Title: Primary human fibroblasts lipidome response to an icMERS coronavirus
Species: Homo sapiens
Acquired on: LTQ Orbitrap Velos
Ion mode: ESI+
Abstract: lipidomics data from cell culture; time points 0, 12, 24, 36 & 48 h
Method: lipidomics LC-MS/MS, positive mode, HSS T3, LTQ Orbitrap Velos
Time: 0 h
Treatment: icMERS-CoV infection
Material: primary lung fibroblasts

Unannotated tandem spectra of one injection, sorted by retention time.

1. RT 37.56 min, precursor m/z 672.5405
363.3085(4) 475.4820(36) 500.4828(3) 501.5349(6) 518.5745(4) 560.4540(100) 612.5508(23) 613.4589(3) 627.6107(3) 655.5144(8)

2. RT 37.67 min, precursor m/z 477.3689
102.1367(12) 137.0778(5) 150.0106(4) 193.1841(7) 209.1950(6) 219.1905(4) 221.0832(6) 249.2468(6) 251.1035(4) 303.3232(6) 331.4053(7) 377.7328(10) 391.4660(6) 415.6689(5) 416.7428(8) 421.3737(11) 441.4720(19) 458.8347(10) 459.5227(100) 460.4201(24) 468.0783(5) 469.0292(12)

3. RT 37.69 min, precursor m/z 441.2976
114.0946(6) 215.1078(7) 221.2132(6) 233.1331(7) 235.2715(11) 255.3223(11) 269.1869(16) 287.3546(7) 315.1931(69) 327.3527(6) 329.2874(8) 343.2010(7) 345.1826(7) 367.4373(7) 381.1911(24) 382.2986(7) 383.3757(19) 385.3747(66) 413.4570(7) 422.6964(13) 423.3932(100) 424.4270(59)

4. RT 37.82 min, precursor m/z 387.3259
173.1312(8) 201.0916(100) 202.0441(5) 203.1897(3) 219.2040(11) 243.2941(4) 285.3077(4) 310.3609(4) 331.2838(5) 369.4262(38)

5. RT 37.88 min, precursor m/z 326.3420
71.0372(9) 124.0213(13) 132.1526(14) 135.0305(11) 137.0425(19) 175.0235(15) 200.0879(23) 205.1486(9) 209.1867(9) 251.1002(100) 254.2942(9) 265.9875(16) 267.1873(15) 268.1810(14) 269.2697(13) 280.2128(13) 281.2119(9) 284.1021(11) 291.2472(10) 308.3624(63) 309.3840(35) 318.3622(9)

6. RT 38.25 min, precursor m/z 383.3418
81.0784(12) 95.0201(7) 109.1058(9) 127.0370(8) 137.0328(7) 163.0559(7) 179.1405(9) 217.1409(7) 253.2144(30) 255.1396(9) 257.1711(8) 267.3258(17) 269.2435(11) 299.2585(14) 309.2185(11) 322.8800(18) 324.3839(21) 341.1870(12) 347.3317(21) 364.7415(7) 365.4386(100) 366.4142(9)

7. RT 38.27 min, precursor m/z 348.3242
124.0022(7) 136.9354(7) 139.0862(15) 154.1224(22) 178.2248(20) 193.1672(25) 199.0864(9) 210.2222(14) 217.0047(11) 221.2770(12) 239.2631(26) 247.0362(28) 248.1740(41) 262.8125(13) 273.1758(14) 289.2317(16) 306.2688(9) 307.3282(12) 313.2708(10) 330.2515(100) 331.2635(32) 340.1772(14)

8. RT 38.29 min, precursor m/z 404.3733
133.0173(8) 151.0777(35) 152.1223(27) 227.1385(6) 253.2134(9) 269.2018(7) 287.3527(8) 318.2976(19) 320.2944(20) 329.3850(14) 330.2346(31) 341.2789(17) 343.9460(7) 348.2156(7) 358.3824(7) 360.0119(9) 369.4383(13) 385.4567(7) 386.4088(51) 387.3526(100) 395.0087(10) 395.8007(17)

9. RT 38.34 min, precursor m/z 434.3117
105.0478(13) 141.1699(4) 213.0115(4) 233.1834(7) 253.0825(10) 311.1869(100) 323.0062(7) 333.3753(4) 335.3871(4) 339.2022(14) 349.0970(10) 350.3122(6) 374.0945(9) 376.4198(20) 377.3927(5) 379.4469(5) 389.3052(9) 391.2362(5) 393.4631(4) 399.2538(4) 415.3973(7) 417.4846(18)

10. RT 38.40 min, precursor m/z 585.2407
211.1367(31) 340.0356(25) 566.8774(6) 568.1838(100)

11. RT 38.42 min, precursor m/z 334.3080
124.0963(54) 141.1373(85) 151.1660(64) 173.0723(30) 177.1883(21) 179.0476(24) 180.0974(82) 192.1487(42) 201.0665(16) 203.1220(87) 218.2785(31) 224.2220(53) 230.0657(100) 232.2772(47) 264.3129(27) 272.8752(29) 284.0179(94) 317.3182(63)

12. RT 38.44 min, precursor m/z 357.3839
181.7971(27) 184.2057(38) 212.2392(33) 215.0679(26) 312.3246(100) 338.3811(27) 349.7918(21)

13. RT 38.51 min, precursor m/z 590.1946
159.0937(13) 345.1391(8) 415.4530(15) 416.2406(8) 417.4686(9) 450.5278(8) 487.4489(8) 489.7049(8) 494.4798(7) 505.5595(13) 510.5398(10) 518.4448(10) 527.2987(12) 529.5995(11) 530.6299(20) 532.4010(9) 555.5831(8) 558.5598(8) 561.5408(8) 571.5671(65) 572.6163(74) 573.5599(100)

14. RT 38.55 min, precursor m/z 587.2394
211.1850(33) 212.1424(5) 213.2436(9) 340.1237(6) 341.1625(4) 342.0542(19) 429.4745(3) 499.4044(3) 527.3969(7) 529.4639(8) 530.5922(3) 568.4714(16) 569.6158(67) 570.2682(100) 575.8828(4)

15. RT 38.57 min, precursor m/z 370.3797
128.9533(12) 146.9778(7) 241.1035(8) 259.1595(28) 268.2961(6) 311.1806(5) 326.3501(23) 353.3791(100) 355.1668(23)

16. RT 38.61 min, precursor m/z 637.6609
312.3015(17) 326.3676(100) 513.6118(5) 577.5002(4) 581.4950(20) 582.5469(4) 619.7211(8)

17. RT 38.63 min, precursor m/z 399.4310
101.0472(4) 111.0518(4) 129.0143(16) 199.1019(15) 211.2028(4) 225.0294(4) 231.2111(10) 255.2066(77) 273.2168(12) 299.1744(100) 315.3374(4) 381.3394(40) 382.4630(4)

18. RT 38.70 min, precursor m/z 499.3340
387.2084(14) 443.2713(100) 499.3338(16)

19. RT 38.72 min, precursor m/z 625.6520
312.3260(54) 313.3294(100) 314.3327(52)

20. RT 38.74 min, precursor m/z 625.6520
312.3207(50) 313.3303(100) 314.3264(48)

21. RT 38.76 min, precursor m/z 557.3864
182.1588(12) 199.0868(9) 205.2257(8) 217.1717(8) 295.1654(11) 426.5080(11) 427.3631(12) 431.4359(13) 433.4261(9) 454.1601(7) 472.3698(13) 475.5148(9) 483.1971(10) 497.2666(31) 499.4778(16) 501.4527(42) 506.5552(9) 511.4668(9) 522.3331(10) 539.4518(100) 540.4945(99) 549.0477(69)

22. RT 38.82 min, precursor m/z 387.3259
173.0750(5) 201.0749(100) 219.1844(6) 331.2404(12) 369.4206(14) 370.3832(4)

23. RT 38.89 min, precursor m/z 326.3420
83.0581(4) 94.9173(5) 131.9759(10) 137.1536(8) 175.0425(13) 182.9900(13) 186.0090(5) 205.2066(6) 221.0939(5) 235.1032(5) 251.0012(58) 256.2587(5) 266.1807(19) 267.2655(6) 270.2055(11) 284.2639(29) 285.2402(9) 291.3042(6) 298.2075(21) 308.2964(100) 309.2778(25) 318.2188(7)

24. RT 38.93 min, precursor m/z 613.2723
231.2791(12) 301.3427(12) 356.3102(21) 357.2483(31) 385.7750(12) 407.3750(10) 417.4316(13) 487.4230(17) 515.3530(15) 518.6069(10) 535.4911(12) 550.3466(15) 553.3615(18) 553.9876(10) 555.3580(22) 568.7706(28) 576.6974(12) 577.5193(17) 583.6802(12) 594.7616(26) 595.5928(100) 596.5718(45)

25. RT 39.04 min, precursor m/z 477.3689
102.1155(10) 151.1796(4) 169.0734(3) 237.1606(4) 249.2643(5) 293.3048(6) 308.2707(4) 331.3549(3) 336.8318(7) 393.2920(8) 403.4426(5) 419.4780(8) 421.3217(11) 432.5159(13) 433.3633(5) 441.5191(6) 446.4507(3) 448.2434(4) 458.6808(11) 459.5074(100) 460.4803(19) 469.0920(7)

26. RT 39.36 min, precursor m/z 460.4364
97.1163(5) 109.1177(11) 113.0483(29) 123.0812(7) 125.0111(8) 130.9818(100) 151.0622(7) 163.0588(6) 379.2689(5) 387.2500(8) 400.3477(15) 404.3926(15) 409.1296(5) 415.4166(8) 418.4135(6) 424.6523(9) 425.4539(17) 441.8271(5) 442.4438(40) 443.3012(31) 444.4093(5) 452.1803(7)

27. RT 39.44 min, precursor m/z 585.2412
135.0438(8) 211.1366(24) 221.2292(7) 339.9577(14) 365.2543(7) 387.8393(7) 419.0832(11) 445.1978(11) 465.4643(7) 473.5438(15) 480.4779(10) 487.5455(7) 495.4212(7) 511.6668(12) 513.3412(10) 525.3300(12) 527.4481(12) 529.5140(14) 566.5877(18) 567.6349(100) 568.4399(83) 576.2979(16)

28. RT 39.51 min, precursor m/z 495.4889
171.1685(15) 197.1425(15) 254.1950(16) 309.2062(20) 319.3736(17) 383.3609(12) 407.3584(16) 413.3948(25) 419.4919(15) 428.0144(13) 433.5179(34) 435.5103(100) 437.6698(13) 439.4538(57) 449.5211(22) 451.8430(15) 453.6746(17) 459.5178(16) 467.6873(30) 480.7797(13) 481.5494(23) 487.0076(25)

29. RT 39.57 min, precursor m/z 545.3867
149.1658(5) 174.0304(6) 249.1673(6) 264.1836(5) 269.1299(5) 317.2366(5) 329.2488(6) 379.6687(6) 391.3860(5) 414.4745(10) 433.3437(8) 447.2687(5) 471.4297(5) 485.4481(33) 486.4967(7) 487.5181(26) 489.4034(38) 498.5650(5) 500.3556(88) 510.2169(18) 527.4748(100) 528.3839(42)

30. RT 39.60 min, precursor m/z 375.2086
263.0833(18) 319.1457(73) 375.2081(100)
